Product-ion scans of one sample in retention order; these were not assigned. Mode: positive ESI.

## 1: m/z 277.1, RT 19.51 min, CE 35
98.1;1.00
99.1;0.03
180.2;0.02
260.1;0.80
261.1;0.06

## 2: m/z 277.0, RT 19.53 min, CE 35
98.1;1.00
99.0;0.03
180.2;0.02
260.1;0.73
261.3;0.05

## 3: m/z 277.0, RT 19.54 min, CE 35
98.1;1.00
99.1;0.03
260.1;0.76
261.2;0.04

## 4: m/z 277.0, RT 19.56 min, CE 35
98.0;1.00
99.0;0.03
260.1;0.80
261.0;0.04

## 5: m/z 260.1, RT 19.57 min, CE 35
98.0;1.00
99.1;0.06
140.1;0.03
242.1;0.29
243.2;0.02

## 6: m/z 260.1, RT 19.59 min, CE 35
98.0;1.00
99.1;0.05
140.1;0.03
242.2;0.28
243.2;0.03

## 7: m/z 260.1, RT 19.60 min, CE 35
98.0;1.00
99.1;0.06
140.1;0.02
242.1;0.26
243.3;0.03

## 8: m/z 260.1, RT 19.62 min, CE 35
98.0;1.00
99.1;0.05
140.1;0.02
242.1;0.25
243.1;0.04

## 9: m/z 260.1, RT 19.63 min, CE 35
98.0;1.00
99.0;0.06
242.1;0.26
243.2;0.03

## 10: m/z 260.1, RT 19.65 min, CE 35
98.0;1.00
99.0;0.06
140.1;0.02
242.2;0.26
243.1;0.03

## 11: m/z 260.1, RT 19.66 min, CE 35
98.0;1.00
99.0;0.05
140.1;0.02
242.1;0.30
243.2;0.04

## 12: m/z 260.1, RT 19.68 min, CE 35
98.0;1.00
99.0;0.05
140.0;0.02
242.1;0.27
243.1;0.03

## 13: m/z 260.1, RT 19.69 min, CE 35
98.0;1.00
99.1;0.06
140.0;0.03
242.1;0.29
243.2;0.05

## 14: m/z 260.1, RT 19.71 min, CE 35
98.0;1.00
99.1;0.06
242.1;0.23
243.3;0.03

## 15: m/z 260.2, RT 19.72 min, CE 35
98.0;1.00
99.1;0.04
140.2;0.03
242.1;0.29
243.2;0.03

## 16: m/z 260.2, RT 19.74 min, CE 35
98.0;1.00
99.0;0.06
140.2;0.02
242.2;0.32
243.3;0.03

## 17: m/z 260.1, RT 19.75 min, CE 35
98.0;1.00
99.1;0.06
140.0;0.02
242.1;0.27
243.1;0.04

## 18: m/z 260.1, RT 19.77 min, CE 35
98.0;1.00
99.0;0.05
140.0;0.02
242.1;0.30
243.2;0.03

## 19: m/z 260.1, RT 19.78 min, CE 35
98.0;1.00
99.0;0.07
242.1;0.29
243.2;0.03

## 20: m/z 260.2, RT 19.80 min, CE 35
98.0;1.00
99.1;0.06
242.1;0.30
243.3;0.03

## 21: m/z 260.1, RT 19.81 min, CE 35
98.0;1.00
99.0;0.05
140.2;0.02
242.2;0.27
243.1;0.03

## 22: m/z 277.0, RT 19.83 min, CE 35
98.1;1.00
99.1;0.03
180.0;0.02
260.1;0.70
261.2;0.05

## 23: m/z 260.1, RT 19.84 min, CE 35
98.1;1.00
99.0;0.06
140.1;0.03
242.2;0.30
243.2;0.03

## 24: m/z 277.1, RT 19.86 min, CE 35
98.0;1.00
99.1;0.03
180.0;0.02
260.1;0.81
261.2;0.07

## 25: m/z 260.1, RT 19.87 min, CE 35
98.0;1.00
99.0;0.04
140.0;0.03
242.2;0.32
243.2;0.04

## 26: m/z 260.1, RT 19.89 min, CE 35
98.1;1.00
99.1;0.04
140.1;0.03
242.1;0.29
243.2;0.05

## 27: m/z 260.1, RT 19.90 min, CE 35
98.0;1.00
99.0;0.06
140.1;0.03
242.1;0.30
243.2;0.04

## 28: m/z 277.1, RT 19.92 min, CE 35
98.1;1.00
99.1;0.02
180.0;0.02
260.1;0.73
261.2;0.05

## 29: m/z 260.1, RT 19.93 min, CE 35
98.1;1.00
99.1;0.05
140.1;0.02
242.1;0.32
243.2;0.05

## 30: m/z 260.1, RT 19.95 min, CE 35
98.0;1.00
99.1;0.07
140.2;0.04
242.1;0.36
243.2;0.04

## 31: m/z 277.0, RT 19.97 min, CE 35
98.0;1.00
99.0;0.02
260.1;0.76
261.2;0.05

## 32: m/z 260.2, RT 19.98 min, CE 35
98.0;1.00
99.1;0.05
140.0;0.03
242.1;0.35
243.1;0.05

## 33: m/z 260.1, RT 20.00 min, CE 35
98.0;1.00
99.1;0.05
140.0;0.03
242.1;0.31
243.1;0.04

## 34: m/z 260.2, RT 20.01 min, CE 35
98.0;1.00
99.1;0.05
140.1;0.03
242.1;0.32
243.2;0.04

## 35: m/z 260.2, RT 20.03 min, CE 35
98.0;1.00
99.1;0.03
140.0;0.03
242.1;0.32
243.1;0.06

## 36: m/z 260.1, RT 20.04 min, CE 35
98.0;1.00
99.1;0.07
140.1;0.05
242.1;0.33
243.1;0.05

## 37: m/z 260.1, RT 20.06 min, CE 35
98.0;1.00
99.0;0.05
140.1;0.03
242.2;0.30
243.3;0.05

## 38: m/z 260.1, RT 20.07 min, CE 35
98.0;1.00
99.1;0.05
140.1;0.03
242.1;0.35
243.1;0.04

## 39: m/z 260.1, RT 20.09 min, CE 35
98.0;1.00
99.1;0.05
140.0;0.03
242.1;0.32
243.3;0.04

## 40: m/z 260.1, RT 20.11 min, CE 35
98.0;1.00
99.0;0.06
140.0;0.03
242.1;0.30
243.2;0.04

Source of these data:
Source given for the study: Lotus japonicus
Acquired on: LTQ-FT (Thermo Fisher Scientific)
Run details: organism: Lotus japonicus; tissue: flower; ecotype: MG-20
Dataset: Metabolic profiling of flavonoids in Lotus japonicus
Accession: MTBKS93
